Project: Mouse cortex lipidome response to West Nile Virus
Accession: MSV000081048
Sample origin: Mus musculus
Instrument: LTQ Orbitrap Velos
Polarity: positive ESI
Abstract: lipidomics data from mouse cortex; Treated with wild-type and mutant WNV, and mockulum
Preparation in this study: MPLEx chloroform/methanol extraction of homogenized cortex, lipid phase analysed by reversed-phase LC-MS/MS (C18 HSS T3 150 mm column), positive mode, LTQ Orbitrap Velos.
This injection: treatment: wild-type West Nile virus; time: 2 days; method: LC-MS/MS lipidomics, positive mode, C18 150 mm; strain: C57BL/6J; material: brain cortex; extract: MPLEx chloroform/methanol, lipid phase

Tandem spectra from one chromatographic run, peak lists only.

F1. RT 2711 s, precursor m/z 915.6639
```
221.1175,4
266.0111,21
469.4115,100
543.4606,5
608.6294,4
623.6531,17
626.6453,7
635.4607,10
647.5569,18
651.5731,5
652.7958,5
750.7673,14
759.4376,13
772.5178,10
785.7804,9
792.9347,40
873.5289,17
878.9927,44
897.5072,33
898.5726,40
```

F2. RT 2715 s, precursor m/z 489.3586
```
206.0728,5
208.0196,6
294.2236,2
350.3349,32
351.3618,4
388.3285,8
406.2878,21
436.4139,3
471.4077,58
472.3750,100
473.3794,14
```

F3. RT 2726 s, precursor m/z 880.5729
```
183.9877,100
185.0286,25
185.9938,9
551.4847,3
570.3702,4
623.5758,3
695.5681,13
707.9436,4
708.5798,16
792.5685,3
793.4729,6
```

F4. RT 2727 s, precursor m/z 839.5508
```
183.9924,88
374.3914,100
597.4929,74
694.7545,94
```

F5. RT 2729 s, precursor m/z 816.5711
```
198.9669,100
216.9691,12
349.2508,10
551.4722,47
599.5779,23
644.3960,16
786.2832,34
792.3949,17
```

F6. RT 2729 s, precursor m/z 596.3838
```
383.1398,13
439.2025,100
495.2646,47
551.3278,7
```

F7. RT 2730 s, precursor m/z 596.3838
```
303.2074,12
378.1458,40
498.5851,7
544.7115,28
551.3596,100
552.1206,28
559.5038,13
568.3690,24
578.4156,28
593.0517,42
```

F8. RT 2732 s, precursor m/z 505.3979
```
113.0094,2
234.1924,10
279.2898,4
338.3322,8
351.3654,3
361.3956,3
368.4364,3
385.3956,6
393.2231,4
412.9505,17
418.0588,7
442.3099,9
452.1293,8
459.6541,24
460.4217,44
478.2022,4
487.4380,100
488.4637,10
```

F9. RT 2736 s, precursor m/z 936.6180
```
224.2385,29
283.3078,46
390.1923,16
406.4297,42
473.3635,35
551.3730,46
557.2714,17
574.6293,35
599.7111,30
615.7331,22
617.5547,26
625.6183,17
683.8751,20
717.7220,16
718.7045,18
721.7510,38
727.5575,18
759.3978,19
817.6407,24
821.6556,43
842.5553,41
860.6597,35
872.9071,42
878.6582,40
882.9357,24
901.6453,22
903.6898,24
918.6158,100
```

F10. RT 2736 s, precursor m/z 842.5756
```
126.0267,5
146.9815,10
172.8640,5
184.0729,100
185.7982,5
218.0182,16
338.2822,5
339.4119,6
348.4198,6
448.4309,6
474.5804,6
501.1924,5
556.8906,5
622.4930,6
680.3480,6
718.4911,23
```

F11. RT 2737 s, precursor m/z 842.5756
```
188.1461,6
218.2502,5
329.2423,2
464.3018,3
572.3561,7
586.5417,4
717.4460,7
718.5820,100
744.8081,8
755.4431,2
799.9514,3
806.6876,3
824.6285,10
```

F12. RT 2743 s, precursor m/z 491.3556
```
170.1649,3
184.0924,3
208.0874,7
210.0352,6
237.1530,2
351.4254,9
390.1857,10
392.3172,2
408.2572,9
435.3312,3
472.4384,14
473.4544,71
474.3598,100
```

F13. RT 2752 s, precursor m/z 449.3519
```
85.0575,14
99.1197,16
141.0680,45
142.0702,41
149.0278,4
151.0410,4
289.1178,33
290.1232,91
291.1360,100
307.2566,5
308.2048,20
309.1763,18
313.3525,3
347.3212,3
393.2948,2
414.4552,2
431.4739,11
433.2706,2
```

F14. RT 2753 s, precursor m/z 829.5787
```
106.8466,4
133.1017,4
146.9810,10
162.0249,4
178.9710,18
184.0729,100
185.0768,11
208.1640,3
219.1738,45
222.0135,7
224.1127,3
272.8401,3
274.1332,4
316.9641,4
320.1530,3
382.7868,4
385.9831,3
486.2092,6
554.7928,4
645.4797,6
646.4821,14
651.5369,6
670.4757,8
673.5117,10
688.4948,27
728.2457,4
739.2427,4
742.4458,41
```

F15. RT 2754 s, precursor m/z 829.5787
```
185.0241,12
266.1876,11
463.1796,16
487.3759,15
544.3671,7
624.5496,7
646.5471,14
673.6284,15
688.6461,15
689.3729,12
732.5886,17
742.4670,100
744.5287,6
769.9677,23
770.6572,40
786.7932,10
793.6320,21
811.5908,31
```

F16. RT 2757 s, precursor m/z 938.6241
```
341.4015,6
362.1716,7
413.3521,6
554.4216,6
557.5479,9
608.5378,6
635.2791,5
652.2190,17
666.8099,11
673.3773,5
682.4498,12
729.3939,6
747.7424,6
753.6217,13
793.6112,100
794.3809,12
838.3784,6
851.4565,55
852.7607,7
853.6261,8
864.7822,8
875.8119,15
879.1027,7
880.7935,8
903.2954,7
906.0648,9
920.6359,45
921.7107,15
```

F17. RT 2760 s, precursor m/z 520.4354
```
138.0650,3
184.0109,8
191.1527,6
197.0898,8
207.1617,11
237.0977,11
265.3102,6
268.0786,4
315.1357,5
319.1494,7
338.3398,12
363.2417,4
419.1749,4
420.0422,11
435.2708,6
436.3799,8
439.4810,11
447.3450,15
457.5112,16
458.7973,6
464.4913,11
473.9002,13
475.2288,100
475.8422,22
492.6912,7
502.5156,74
503.3537,59
504.5277,7
```

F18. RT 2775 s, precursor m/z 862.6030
```
328.0941,4
513.3877,9
541.4766,5
602.3812,4
607.5729,5
624.4583,5
645.6394,4
649.5186,14
655.5775,6
662.6371,4
675.5874,13
676.5741,20
677.6875,100
679.2888,13
722.5702,15
723.4208,9
724.2368,4
738.7749,9
764.4852,12
775.5566,14
777.6305,32
801.5687,4
802.6075,4
803.5348,33
804.4083,4
819.1373,5
843.5677,4
844.6208,21
```

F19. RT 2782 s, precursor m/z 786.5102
```
184.0548,4
334.4085,3
348.0581,3
470.3568,2
502.3922,8
521.3981,4
524.2993,4
601.4508,17
622.7233,5
645.4986,100
646.5796,2
663.6776,4
672.5590,3
680.6597,4
688.5730,20
727.4746,3
729.8259,5
730.7404,8
732.6381,5
743.4490,17
768.5931,19
```

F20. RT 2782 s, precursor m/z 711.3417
```
95.9254,2
113.0677,2
125.9326,3
130.8398,2
135.1159,2
203.1461,3
222.0079,2
252.2675,11
264.2680,100
265.2714,18
282.2779,11
283.2816,3
311.2923,4
373.1581,5
391.1718,3
479.0244,3
557.5472,3
581.2733,4
592.3605,8
603.6095,3
635.4204,3
648.4236,11
```

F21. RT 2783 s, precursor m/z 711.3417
```
264.2432,94
285.1585,11
303.0232,7
331.0655,8
353.0363,7
373.1391,5
384.2154,3
447.3773,4
518.3253,5
526.6447,5
530.5487,100
531.6169,48
532.5719,9
548.8041,33
585.2776,11
587.6616,8
596.2646,10
604.6179,7
612.4571,7
652.5042,6
693.8364,13
```

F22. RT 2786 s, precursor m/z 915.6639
```
227.0609,3
287.1332,3
469.3566,100
530.2979,4
624.7937,3
649.5070,4
656.6206,3
673.5338,2
730.5299,5
731.5361,2
766.5621,3
818.8734,4
829.4536,3
855.4742,3
856.6007,2
870.9083,3
872.7181,2
897.6921,11
```

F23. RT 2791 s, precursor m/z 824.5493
```
184.0301,100
184.8465,5
217.9789,7
330.3051,3
464.2965,9
504.3962,16
506.5287,4
558.3930,8
566.5756,5
576.7808,2
584.1140,3
639.6077,4
657.6859,4
682.5287,5
683.7787,12
704.6169,4
710.5366,3
726.7290,8
737.8610,7
763.4854,4
765.5806,28
766.8453,6
781.1052,5
781.8132,3
797.3059,4
806.6107,93
807.9301,5
```

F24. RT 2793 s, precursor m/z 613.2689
```
239.1679,34
339.9560,19
594.7179,4
596.1912,100
```

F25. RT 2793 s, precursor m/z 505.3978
```
123.1470,6
183.0753,14
195.0397,4
206.0163,4
221.0892,14
235.2311,4
241.0870,7
259.0887,10
278.1584,10
337.3015,7
341.0258,2
354.2443,5
398.2789,5
414.6624,8
416.9449,4
434.4392,7
445.3628,12
447.3859,17
459.4047,8
460.4875,100
469.4062,20
473.5217,7
478.5059,9
487.5285,71
488.3593,42
489.3473,7
497.0402,18
```

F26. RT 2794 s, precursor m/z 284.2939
```
83.0875,4
102.1131,6
112.0731,3
153.1617,6
154.0831,3
168.2024,6
171.1678,3
181.1078,3
191.0856,10
192.1232,4
210.2102,4
211.1159,4
213.1628,9
227.2780,4
247.1797,5
248.2726,46
249.2934,7
266.2032,100
267.2633,26
```

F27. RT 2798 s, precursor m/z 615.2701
```
221.2186,3
239.2492,22
240.1879,6
241.1876,10
340.9789,3
342.0016,10
597.3240,14
598.2366,100
598.8996,3
```

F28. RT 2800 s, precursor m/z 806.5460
```
184.0224,100
185.0622,18
186.1107,10
341.4108,2
370.2832,3
522.3763,3
546.5686,6
564.6359,3
588.3113,4
621.5919,3
665.6073,54
726.6595,3
788.7103,22
```

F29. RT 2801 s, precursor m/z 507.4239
```
206.0240,24
224.9267,13
253.1403,7
292.2985,8
313.1015,14
366.2592,14
419.2279,5
424.2114,25
448.2791,17
456.1904,17
464.5417,19
489.4615,100
490.4091,32
```

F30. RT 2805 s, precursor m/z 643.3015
```
189.0554,38
258.0800,100
333.1983,35
437.2792,92
498.3123,51
557.3486,43
584.2557,43
586.5945,69
598.6942,50
613.5372,68
```

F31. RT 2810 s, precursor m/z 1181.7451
```
432.4054,23
869.1554,58
909.6616,9
999.8224,11
1040.6648,35
1123.2480,39
1164.2970,100
```

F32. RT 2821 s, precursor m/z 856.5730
```
183.9921,100
184.9841,26
185.9982,6
649.5905,3
671.5521,18
758.5087,2
769.6289,6
```

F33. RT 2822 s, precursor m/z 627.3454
```
149.1098,17
157.1025,8
163.1403,9
185.1084,10
187.0600,8
189.1931,6
203.1625,12
215.2038,16
247.2168,8
269.2178,6
271.2772,13
289.1642,16
303.2529,7
339.3591,67
340.2526,92
341.4029,100
342.3310,10
345.3312,59
351.3643,9
363.2439,7
373.3812,7
492.5426,8
535.6445,9
544.7129,7
554.7869,7
564.5341,17
609.5780,11
610.3767,7
```

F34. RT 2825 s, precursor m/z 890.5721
```
250.2728,9
380.0187,30
527.3778,32
549.5554,22
580.6285,11
587.5828,13
632.4328,23
672.3489,100
690.2585,34
705.7081,28
744.6842,20
802.8838,13
810.6263,34
830.5132,13
831.5432,12
834.7827,34
844.5195,13
872.6779,50
```

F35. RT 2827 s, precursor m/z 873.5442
```
143.8666,4
155.1119,3
184.0729,100
185.0763,15
252.2691,7
264.2682,70
265.2717,49
269.2267,6
283.2839,5
287.2354,8
305.2454,8
327.2882,24
343.2614,9
377.4211,3
423.2956,4
452.4782,3
468.7274,3
493.4746,4
524.0234,3
532.5515,5
533.5430,7
560.4788,4
690.5054,5
776.1659,4
```

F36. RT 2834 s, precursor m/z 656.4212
```
369.3577,3
513.4611,6
555.5378,2
611.4731,100
612.2773,6
```

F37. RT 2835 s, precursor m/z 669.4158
```
213.0649,13
253.2979,28
279.0106,20
340.0505,19
342.1969,8
356.2853,22
364.0525,10
372.0776,8
380.2931,19
401.1315,19
423.3080,17
482.8712,16
495.3383,13
499.4788,8
534.4615,9
548.3457,23
564.7178,11
607.7053,9
611.3695,100
624.4203,63
637.4449,8
639.4193,9
640.8540,34
650.3403,20
651.5554,97
652.5114,21
653.4747,8
661.3323,36
```

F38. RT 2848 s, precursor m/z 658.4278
```
444.1787,4
445.1826,4
499.2371,8
500.2422,63
501.2449,100
555.3024,2
556.3047,28
557.3076,81
612.3623,2
613.3697,21
```

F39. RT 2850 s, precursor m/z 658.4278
```
184.9872,4
208.1651,6
263.2338,6
265.1655,6
271.2625,10
303.1973,19
305.2496,10
349.3785,4
359.1813,5
371.4016,18
459.1050,9
463.2133,11
497.5393,6
521.4289,20
576.5266,11
595.8403,22
598.8271,10
612.3110,11
613.3353,100
614.1093,14
626.5111,6
640.4457,30
641.4535,24
```

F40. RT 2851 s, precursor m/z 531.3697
```
95.0854,2
97.1010,3
105.0003,22
110.0963,3
111.1166,2
126.0911,4
135.0914,5
154.0413,2
164.0258,64
170.0962,4
179.0621,2
182.0363,100
206.0726,24
220.0882,4
247.0991,96
248.0830,26
264.2680,14
265.1095,59
265.2714,4
267.2670,2
311.2940,7
392.3520,3
448.2971,13
531.3698,89
```

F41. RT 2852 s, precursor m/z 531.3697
```
154.0450,3
164.0327,13
182.0737,18
247.0319,100
248.0351,23
264.2743,28
265.1458,62
265.7961,2
273.3140,2
291.2533,2
345.1983,6
392.6552,3
448.4425,48
514.5527,4
```

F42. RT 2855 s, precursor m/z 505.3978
```
108.1093,5
183.0786,5
277.1444,21
282.0228,5
285.0832,4
350.2392,25
361.6920,7
364.4177,10
419.2784,12
429.3065,9
435.5324,7
441.5148,8
442.4906,14
445.5190,3
449.3314,7
459.5257,9
460.3512,5
487.4086,100
488.7458,4
```

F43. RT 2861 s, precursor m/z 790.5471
```
91.0549,4
101.0691,4
109.1020,4
145.0938,4
154.0357,5
158.8933,4
176.2161,4
181.0782,4
184.0728,100
185.0773,7
186.0775,4
228.8652,4
264.2677,78
282.2786,9
328.9258,4
450.2401,7
450.7459,5
468.2582,6
788.9737,4
790.5353,30
```

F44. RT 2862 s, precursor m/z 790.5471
```
264.2394,9
310.2879,2
329.0378,3
341.4005,7
399.3549,4
450.1447,8
466.2767,2
524.3776,7
530.6357,35
548.5895,61
610.5737,5
621.5775,3
629.3721,3
643.5579,3
649.6689,49
693.4005,2
710.5829,100
772.4827,5
```

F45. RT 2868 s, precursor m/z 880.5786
```
184.0125,100
550.3309,4
552.3822,7
695.5977,23
697.8132,2
736.9393,2
782.6730,3
792.5797,4
793.5461,5
821.7194,2
```

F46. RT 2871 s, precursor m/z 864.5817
```
300.3497,92
554.6031,96
599.6331,38
607.5676,43
672.7112,56
681.4045,39
702.4584,51
713.5292,83
740.8180,47
752.3101,71
766.3912,100
777.4276,56
784.5127,41
806.5040,64
808.5879,20
845.0885,31
```

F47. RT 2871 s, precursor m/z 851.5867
```
91.0539,3
93.0695,4
95.0854,5
97.0643,3
102.0548,100
109.1012,3
119.0853,3
121.1011,2
131.0852,3
184.0727,43
185.0766,4
279.2684,5
324.2907,2
732.5688,4
```

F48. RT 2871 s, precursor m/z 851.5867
```
184.0462,5
324.2680,38
325.3210,2
385.3281,29
496.3292,5
566.3444,25
607.6479,100
666.6205,8
732.6417,4
788.7280,4
793.7865,3
806.5203,34
833.7178,16
```

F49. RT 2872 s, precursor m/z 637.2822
```
307.3148,2
327.3116,8
369.2392,4
370.0961,3
371.0216,100
393.0922,3
449.1526,23
450.1797,10
581.3221,26
```

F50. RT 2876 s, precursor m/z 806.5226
```
184.0322,100
185.0455,27
186.0344,8
422.2552,8
466.0706,4
468.4138,3
478.3848,3
491.4685,4
497.5198,3
515.5387,3
533.4568,6
552.2711,4
589.6277,3
607.5820,29
611.5522,4
623.5297,3
625.5573,8
627.7928,4
642.4957,3
665.6097,43
687.4813,7
705.4940,8
719.4652,3
746.2271,3
747.3486,4
763.9093,7
788.7051,12
789.6017,4
```

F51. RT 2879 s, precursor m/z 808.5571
```
267.1726,19
313.2161,6
340.9613,10
384.1706,10
397.3380,16
413.3656,10
469.5669,17
480.2255,7
562.3054,9
624.6392,79
629.7369,9
650.9752,9
656.6930,30
662.2054,16
665.7257,9
711.3481,11
711.9688,25
748.1705,5
748.7946,28
750.4480,3
766.6559,15
791.6154,100
```
